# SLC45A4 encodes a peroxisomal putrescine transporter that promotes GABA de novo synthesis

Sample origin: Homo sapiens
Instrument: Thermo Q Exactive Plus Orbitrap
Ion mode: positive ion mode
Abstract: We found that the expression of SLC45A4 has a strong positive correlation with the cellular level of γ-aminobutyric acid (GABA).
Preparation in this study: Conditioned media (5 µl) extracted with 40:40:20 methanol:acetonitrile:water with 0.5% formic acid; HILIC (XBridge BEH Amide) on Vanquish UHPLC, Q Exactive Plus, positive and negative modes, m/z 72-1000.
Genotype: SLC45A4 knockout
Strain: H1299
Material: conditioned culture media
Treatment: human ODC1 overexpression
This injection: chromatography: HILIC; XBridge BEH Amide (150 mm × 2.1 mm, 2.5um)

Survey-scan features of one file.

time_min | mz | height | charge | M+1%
2.64 | 615.941 | 1.3e5 | - | -
2.64 | 593.905 | 7.4e4 | - | -
2.64 | 668.823 | 7.4e4 | - | -
2.64 | 533.886 | 7.0e4 | - | -
2.64 | 512.896 | 6.4e4 | - | -
2.64 | 495.869 | 6.2e4 | - | -
2.64 | 577.872 | 5.8e4 | - | -
2.64 | 620.885 | 5.0e4 | - | -
2.64 | 393.298 | 4.7e4 | - | -
2.67 | 227.992 | 1.2e5 | - | -
2.69 | 239.978 | 1.2e5 | - | -
2.69 | 593.905 | 5.4e4 | - | -
2.70 | 593.938 | 5.9e4 | - | -
2.70 | 495.869 | 4.9e4 | - | -
2.71 | 239.089 | 6.1e4 | - | -
2.71 | 280.954 | 6.8e4 | - | -
2.71 | 295.159 | 4.5e4 | - | -
2.73 | 176.997 | 2.0e5 | - | -
2.75 | 573.912 | 7.8e4 | - | -
2.75 | 593.938 | 7.6e4 | - | -
2.75 | 600.923 | 5.6e4 | - | -
2.75 | 685.849 | 5.2e4 | - | -
2.75 | 657.945 | 5.1e4 | - | -
2.75 | 617.888 | 4.5e4 | - | -
2.75 | 588.959 | 3.0e5 | 1 | 21
2.75 | 619.882 | 2.6e5 | 1 | 22
2.75 | 610.932 | 1.4e5 | - | -
2.75 | 550.915 | 1.3e5 | - | -
2.75 | 612.941 | 1.2e5 | - | -
2.75 | 540.891 | 1.1e5 | - | -
2.75 | 574.912 | 1.1e5 | - | -
2.75 | 567.942 | 9.3e4 | - | -
2.75 | 595.915 | 8.2e4 | - | -
2.75 | 668.823 | 7.9e4 | - | -
2.75 | 593.904 | 7.2e4 | - | -
2.75 | 586.964 | 6.8e4 | - | -
2.75 | 577.872 | 6.7e4 | - | -
2.75 | 533.887 | 6.4e4 | - | -
2.75 | 512.896 | 6.3e4 | - | -
2.75 | 342.239 | 5.4e4 | - | -
2.75 | 556.886 | 4.8e4 | - | -
2.76 | 203.934 | 7.3e4 | - | -
2.76 | 159.028 | 7.2e4 | - | -
2.78 | 162.907 | 1.4e5 | - | -
2.79 | 242.023 | 9.5e4 | - | -
2.79 | 617.887 | 4.6e4 | - | -
2.80 | 610.932 | 1.5e5 | - | -
2.80 | 591.938 | 9.1e4 | - | -
2.80 | 593.905 | 8.9e4 | - | -
2.80 | 495.869 | 6.1e4 | - | -
2.81 | 199.999 | 6.5e4 | - | -
2.82 | 114.067 | 2.7e5 | - | -
2.85 | 595.935 | 3.1e5 | - | -
2.85 | 619.882 | 2.3e5 | - | -
2.85 | 598.915 | 1.7e5 | - | -
2.85 | 612.941 | 1.3e5 | - | -
2.85 | 573.912 | 6.7e4 | - | -
2.85 | 593.938 | 6.2e4 | - | -
2.85 | 495.869 | 5.8e4 | - | -
2.85 | 586.964 | 5.6e4 | - | -
2.85 | 512.896 | 5.6e4 | - | -
2.85 | 528.181 | 5.9e4 | - | -
2.86 | 610.932 | 9.7e4 | - | -
2.86 | 577.872 | 5.6e4 | - | -
2.90 | 157.974 | 2.8e5 | - | -
2.90 | 588.959 | 3.1e5 | - | -
2.90 | 214.988 | 3.1e5 | - | -
2.90 | 619.882 | 2.5e5 | - | -
2.90 | 240.028 | 2.4e5 | - | -
2.90 | 610.932 | 1.7e5 | - | -
2.90 | 256.014 | 1.4e5 | - | -
2.90 | 550.915 | 1.3e5 | - | -
2.90 | 612.941 | 1.3e5 | - | -
2.90 | 591.938 | 9.6e4 | - | -
2.90 | 593.905 | 9.6e4 | - | -
2.90 | 573.912 | 8.2e4 | - | -
2.90 | 567.942 | 7.9e4 | - | -
2.90 | 150.113 | 5.2e4 | - | -
2.90 | 229.987 | 4.5e4 | - | -
2.91 | 276.003 | 5.4e4 | - | -
2.92 | 121.040 | 7.9e4 | - | -
2.93 | 242.100 | 4.7e4 | - | -
2.94 | 183.010 | 6.1e4 | - | -
2.96 | 610.932 | 1.1e5 | - | -
2.96 | 201.997 | 7.4e4 | - | -
2.96 | 593.906 | 6.0e4 | - | -
2.96 | 557.916 | 5.5e4 | - | -
2.96 | 573.912 | 5.0e4 | - | -
2.97 | 159.970 | 1.0e5 | - | -
2.97 | 580.910 | 5.6e4 | - | -
2.97 | 567.942 | 5.2e4 | - | -
2.97 | 478.861 | 4.7e4 | - | -
2.97 | 577.913 | 4.6e4 | - | -
2.98 | 216.028 | 1.0e5 | - | -
3.00 | 127.073 | 4.7e4 | - | -
3.01 | 595.914 | 4.8e4 | - | -
3.01 | 619.882 | 1.5e5 | - | -
3.01 | 540.890 | 5.8e4 | - | -
3.05 | 82.946 | 6.0e4 | - | -
3.07 | 201.073 | 9.1e4 | - | -
3.07 | 216.940 | 4.5e4 | - | -
3.07 | 80.949 | 1.7e5 | - | -
3.07 | 214.943 | 7.5e4 | - | -
3.07 | 297.936 | 4.8e4 | - | -
3.07 | 279.074 | 4.7e4 | - | -
3.08 | 187.058 | 5.4e4 | - | -
3.09 | 233.100 | 6.3e4 | - | -
3.09 | 243.083 | 5.4e4 | - | -
3.09 | 130.061 | 5.3e4 | - | -
3.09 | 192.123 | 4.7e4 | - | -
3.09 | 153.091 | 5.6e4 | - | -
3.09 | 180.873 | 4.9e4 | - | -
3.09 | 221.900 | 4.8e4 | - | -
3.09 | 183.102 | 4.7e4 | - | -
3.10 | 243.064 | 5.4e4 | - | -
3.10 | 176.953 | 4.7e4 | - | -
3.11 | 174.957 | 1.4e5 | - | -
3.11 | 232.066 | 5.3e4 | - | -
3.11 | 215.984 | 2.2e5 | - | -
3.11 | 168.961 | 4.8e4 | - | -
3.11 | 714.028 | 4.5e4 | - | -
3.12 | 144.041 | 3.0e5 | - | -
3.12 | 217.980 | 1.2e5 | - | -
3.12 | 115.062 | 5.4e4 | - | -
3.13 | 141.041 | 1.9e5 | - | -
3.13 | 138.030 | 1.9e5 | - | -
3.13 | 113.054 | 4.8e4 | - | -
3.13 | 198.011 | 1.7e5 | - | -
3.13 | 232.047 | 8.8e4 | - | -
3.13 | 209.987 | 7.5e4 | - | -
3.13 | 158.067 | 5.0e4 | - | -
3.13 | 528.181 | 4.9e4 | - | -
3.13 | 175.097 | 4.8e4 | - | -
3.13 | 323.197 | 4.6e4 | - | -
3.14 | 251.041 | 5.3e4 | - | -
3.15 | 591.938 | 3.2e5 | - | -
3.15 | 567.942 | 1.3e5 | - | -
3.15 | 593.937 | 1.2e5 | - | -
3.15 | 478.860 | 9.6e4 | - | -
3.15 | 533.885 | 8.7e4 | - | -
3.15 | 586.964 | 8.0e4 | - | -
3.16 | 574.912 | 2.3e5 | 1 | 32
3.16 | 610.932 | 2.1e5 | 1 | 30
3.16 | 550.914 | 1.9e5 | - | -
3.16 | 593.906 | 1.1e5 | - | -
3.16 | 211.118 | 8.7e4 | - | -
3.16 | 573.912 | 8.6e4 | - | -
3.16 | 512.896 | 7.6e4 | - | -
3.16 | 613.944 | 6.2e4 | - | -
3.16 | 556.886 | 5.9e4 | - | -
3.16 | 227.960 | 5.1e4 | - | -
3.16 | 551.062 | 6.1e4 | - | -
3.16 | 499.057 | 5.4e4 | - | -
3.16 | 291.253 | 4.4e4 | - | -
3.17 | 504.338 | 4.8e4 | - | -
3.17 | 448.051 | 6.9e4 | - | -
3.17 | 220.118 | 4.7e4 | - | -
3.18 | 107.071 | 4.6e4 | - | -
3.19 | 552.061 | 7.4e4 | - | -
3.19 | 223.046 | 6.7e4 | - | -
3.20 | 553.059 | 7.6e4 | - | -
3.20 | 495.869 | 7.2e4 | - | -
3.20 | 719.058 | 1.8e5 | - | -
3.20 | 712.068 | 1.1e5 | - | -
3.20 | 707.076 | 1.0e5 | - | -
3.20 | 592.940 | 9.1e4 | - | -
3.20 | 721.055 | 5.7e4 | - | -
3.20 | 685.849 | 4.9e4 | - | -
3.20 | 268.212 | 4.6e4 | - | -
3.21 | 219.976 | 4.7e4 | - | -
3.23 | 338.050 | 1.6e5 | - | -
3.23 | 177.044 | 4.8e4 | - | -
3.24 | 228.098 | 8.4e4 | - | -
3.24 | 252.171 | 5.2e4 | - | -
3.24 | 342.045 | 5.0e4 | - | -
3.25 | 446.054 | 1.0e5 | - | -
3.26 | 580.910 | 1.1e5 | - | -
3.26 | 444.057 | 9.3e4 | - | -
3.26 | 668.823 | 8.4e4 | - | -
3.26 | 586.964 | 7.1e4 | - | -
3.26 | 512.896 | 5.9e4 | - | -
3.26 | 495.869 | 5.2e4 | - | -
3.26 | 556.886 | 4.7e4 | - | -
3.26 | 595.934 | 2.9e5 | 1 | 21
3.26 | 591.938 | 2.5e5 | 1 | 29
3.26 | 574.912 | 2.0e5 | - | -
3.26 | 550.915 | 1.5e5 | - | -
3.26 | 610.932 | 1.3e5 | - | -
3.26 | 567.942 | 1.0e5 | - | -
3.26 | 533.885 | 7.5e4 | - | -
3.28 | 150.113 | 1.3e5 | - | -
3.28 | 336.053 | 8.1e4 | - | -
3.29 | 340.048 | 1.2e5 | - | -
3.31 | 554.058 | 6.4e4 | - | -
3.31 | 163.112 | 5.7e4 | - | -
3.33 | 533.885 | 6.4e4 | - | -
3.33 | 593.937 | 6.3e4 | - | -
3.33 | 589.963 | 5.1e4 | - | -
3.33 | 595.934 | 2.6e5 | 1 | 18
3.33 | 610.932 | 9.6e4 | - | -
3.33 | 577.914 | 5.7e4 | - | -
3.33 | 557.915 | 5.4e4 | - | -
3.33 | 573.912 | 5.2e4 | - | -
3.33 | 593.906 | 5.2e4 | - | -
3.36 | 253.128 | 4.5e4 | - | -
3.37 | 305.158 | 5.6e4 | - | -
3.37 | 158.981 | 4.7e4 | - | -
3.38 | 184.036 | 5.0e4 | - | -
3.38 | 495.869 | 4.8e4 | - | -
3.38 | 172.097 | 4.7e4 | - | -
3.38 | 533.886 | 6.1e4 | - | -
3.38 | 596.938 | 5.7e4 | - | -
3.38 | 592.941 | 4.8e4 | - | -
3.38 | 512.896 | 4.6e4 | - | -
3.38 | 194.010 | 4.5e4 | - | -
3.39 | 116.046 | 1.5e5 | - | -
3.39 | 232.066 | 5.2e4 | - | -
3.41 | 143.057 | 9.6e4 | - | -
3.41 | 304.285 | 4.6e4 | - | -
3.41 | 344.207 | 5.7e4 | - | -
3.41 | 235.118 | 4.9e4 | - | -
3.41 | 156.102 | 4.7e4 | - | -
3.41 | 228.196 | 4.5e4 | - | -
3.42 | 250.057 | 1.2e5 | - | -
3.42 | 198.062 | 6.2e4 | - | -
3.42 | 118.062 | 5.7e4 | - | -
3.42 | 153.091 | 5.3e4 | - | -
3.42 | 219.110 | 5.1e4 | - | -
3.42 | 221.078 | 1.9e5 | - | -
3.42 | 249.073 | 1.7e5 | - | -
3.42 | 152.057 | 1.7e5 | - | -
3.42 | 222.062 | 5.9e4 | - | -
3.42 | 179.057 | 5.6e4 | - | -
3.43 | 183.052 | 1.3e5 | - | -
3.43 | 139.062 | 1.1e5 | - | -
3.43 | 718.022 | 9.1e4 | - | -
3.43 | 720.020 | 7.3e4 | - | -
3.43 | 203.068 | 2.7e5 | - | -
3.43 | 156.041 | 2.2e5 | - | -
3.43 | 274.201 | 1.4e5 | - | -
3.43 | 156.984 | 1.2e5 | - | -
3.43 | 113.035 | 8.8e4 | - | -
3.43 | 158.056 | 7.7e4 | - | -
3.43 | 256.264 | 7.2e4 | - | -
3.43 | 241.095 | 6.8e4 | - | -
3.43 | 284.295 | 6.2e4 | - | -
3.43 | 573.912 | 6.2e4 | - | -
3.43 | 328.212 | 5.6e4 | - | -
3.43 | 322.213 | 5.0e4 | - | -
3.43 | 613.944 | 5.0e4 | - | -
3.43 | 512.896 | 4.8e4 | - | -
3.43 | 185.129 | 4.7e4 | - | -
3.43 | 95.025 | 4.6e4 | - | -
3.44 | 574.912 | 1.8e5 | - | -
3.44 | 591.938 | 1.6e5 | 1 | 33
3.44 | 550.915 | 1.6e5 | - | -
3.44 | 188.128 | 8.6e4 | - | -
3.44 | 593.906 | 6.5e4 | - | -
3.44 | 232.023 | 6.4e4 | - | -
3.44 | 586.964 | 6.4e4 | - | -
3.44 | 157.076 | 6.1e4 | - | -
3.44 | 111.067 | 6.0e4 | - | -
3.44 | 668.823 | 5.5e4 | - | -
3.44 | 276.196 | 4.8e4 | - | -
3.44 | 574.938 | 4.7e4 | - | -
3.45 | 140.046 | 8.4e4 | - | -
3.45 | 716.025 | 7.6e4 | - | -
3.45 | 243.064 | 6.0e4 | - | -
3.45 | 496.305 | 4.9e4 | - | -
3.45 | 211.985 | 4.8e4 | - | -
3.45 | 182.067 | 1.2e5 | - | -
3.45 | 178.073 | 5.6e4 | - | -
3.46 | 297.218 | 1.3e5 | - | -
3.46 | 137.046 | 2.8e5 | - | -
3.46 | 159.092 | 2.6e5 | - | -
3.46 | 180.873 | 4.9e4 | - | -
3.46 | 269.089 | 4.6e4 | - | -
3.46 | 221.900 | 4.5e4 | - | -
3.47 | 214.943 | 6.8e4 | - | -
3.47 | 173.129 | 4.5e4 | - | -
3.50 | 201.074 | 1.2e5 | - | -
3.50 | 610.932 | 1.2e5 | - | -
3.50 | 593.906 | 5.9e4 | - | -
3.50 | 596.915 | 5.5e4 | - | -
3.50 | 126.067 | 5.2e4 | - | -
3.50 | 178.986 | 5.7e4 | - | -
3.50 | 187.058 | 5.6e4 | - | -
3.50 | 234.170 | 5.1e4 | - | -
3.50 | 495.869 | 5.1e4 | - | -
3.50 | 617.887 | 4.7e4 | - | -
3.51 | 366.140 | 5.0e4 | - | -
3.52 | 231.084 | 1.4e5 | - | -
3.52 | 297.936 | 5.3e4 | - | -
3.53 | 141.066 | 4.5e4 | - | -
3.53 | 279.074 | 4.5e4 | - | -
3.54 | 82.946 | 5.8e4 | - | -
3.54 | 238.165 | 4.4e4 | - | -
3.55 | 591.938 | 2.2e5 | - | -
3.55 | 574.912 | 1.9e5 | - | -
3.55 | 593.905 | 8.9e4 | - | -
3.55 | 369.224 | 4.7e4 | - | -
3.55 | 610.931 | 1.3e5 | - | -
3.55 | 685.849 | 5.9e4 | - | -
3.55 | 129.019 | 5.8e4 | - | -
3.55 | 672.409 | 5.0e4 | - | -
3.55 | 207.124 | 4.6e4 | - | -
3.56 | 596.915 | 4.5e4 | - | -
3.60 | 592.940 | 6.4e4 | - | -
3.60 | 657.945 | 5.8e4 | - | -
3.60 | 616.942 | 5.3e4 | - | -
3.62 | 694.423 | 4.6e4 | - | -
3.63 | 135.115 | 1.0e5 | - | -
3.66 | 564.360 | 4.9e4 | - | -
3.66 | 685.849 | 4.9e4 | - | -
3.67 | 138.055 | 7.3e4 | - | -
3.67 | 130.098 | 6.1e4 | - | -
3.67 | 295.159 | 4.6e4 | - | -
3.67 | 121.040 | 4.6e4 | - | -
3.68 | 199.073 | 4.4e4 | - | -
3.69 | 103.055 | 9.5e4 | - | -
3.71 | 628.885 | 4.5e4 | - | -
3.71 | 593.938 | 1.8e5 | - | -
3.71 | 657.945 | 1.0e5 | - | -
3.71 | 216.028 | 9.3e4 | - | -
3.71 | 593.904 | 9.1e4 | - | -
3.71 | 685.849 | 7.9e4 | - | -
3.71 | 600.923 | 6.8e4 | - | -
3.71 | 583.896 | 5.6e4 | - | -
3.71 | 488.395 | 5.4e4 | - | -
3.72 | 574.912 | 2.1e5 | - | -
3.72 | 591.938 | 2.1e5 | - | -
3.72 | 567.942 | 1.8e5 | - | -
3.72 | 668.823 | 1.3e5 | - | -
3.72 | 610.932 | 1.3e5 | - | -
3.72 | 495.869 | 1.1e5 | - | -
3.72 | 504.338 | 4.5e4 | - | -
3.72 | 118.066 | 9.1e4 | - | -
3.75 | 159.970 | 1.1e5 | - | -
3.76 | 201.997 | 7.2e4 | - | -
3.76 | 139.087 | 4.5e4 | - | -
3.77 | 591.938 | 1.9e5 | 1 | 29
3.77 | 256.014 | 1.9e5 | - | -
3.77 | 685.849 | 5.9e4 | - | -
3.77 | 575.914 | 5.2e4 | - | -
3.77 | 73.029 | 4.8e4 | - | -
3.77 | 564.890 | 4.7e4 | - | -
3.77 | 242.023 | 9.6e4 | - | -
3.77 | 593.904 | 6.4e4 | - | -
3.78 | 600.923 | 6.3e4 | - | -
3.78 | 161.081 | 4.6e4 | - | -
3.78 | 199.999 | 6.2e4 | - | -
3.78 | 240.181 | 5.5e4 | - | -
3.78 | 140.068 | 5.5e4 | - | -
3.79 | 242.053 | 4.4e4 | - | -
3.81 | 202.001 | 1.6e5 | - | -
3.81 | 146.019 | 5.5e4 | - | -
3.81 | 183.062 | 4.9e4 | - | -
3.82 | 600.923 | 5.9e4 | - | -
3.82 | 596.938 | 1.5e5 | - | -
3.82 | 200.034 | 1.2e5 | - | -
3.82 | 610.931 | 1.1e5 | - | -
3.82 | 593.904 | 7.0e4 | - | -
3.82 | 180.979 | 5.9e4 | - | -
3.83 | 575.915 | 5.1e4 | - | -
3.83 | 204.994 | 1.1e5 | - | -
3.83 | 223.059 | 4.7e4 | - | -
3.83 | 119.086 | 4.5e4 | - | -
3.85 | 141.984 | 1.3e5 | - | -
3.86 | 222.005 | 2.0e5 | - | -
3.86 | 270.279 | 5.4e4 | - | -
3.86 | 183.010 | 5.2e4 | - | -
3.87 | 240.028 | 2.4e5 | - | -
3.87 | 176.997 | 1.9e5 | - | -
3.87 | 577.872 | 1.7e5 | - | -
3.87 | 239.978 | 1.3e5 | - | -
3.87 | 596.914 | 9.3e4 | - | -
3.87 | 146.981 | 7.3e4 | - | -
3.87 | 403.101 | 5.1e4 | - | -
3.87 | 241.973 | 5.1e4 | - | -
3.87 | 163.100 | 4.7e4 | - | -
3.87 | 672.409 | 4.7e4 | - | -
3.87 | 567.942 | 2.3e5 | - | -
3.87 | 591.938 | 2.3e5 | 1 | 29
3.87 | 536.886 | 2.2e5 | - | -
3.87 | 478.861 | 2.1e5 | - | -
3.87 | 657.944 | 1.6e5 | - | -
3.87 | 495.869 | 1.5e5 | - | -
3.87 | 668.823 | 1.4e5 | - | -
3.87 | 610.931 | 1.4e5 | - | -
3.87 | 574.938 | 1.1e5 | - | -
3.87 | 685.849 | 8.0e4 | - | -
3.87 | 593.904 | 7.1e4 | - | -
3.87 | 184.046 | 5.5e4 | - | -
3.87 | 324.275 | 5.2e4 | - | -
3.87 | 195.186 | 4.6e4 | - | -
3.88 | 280.954 | 7.4e4 | - | -
3.88 | 616.917 | 4.8e4 | - | -
3.88 | 157.975 | 2.5e5 | - | -
3.88 | 482.406 | 5.6e4 | - | -
3.88 | 302.197 | 5.0e4 | - | -
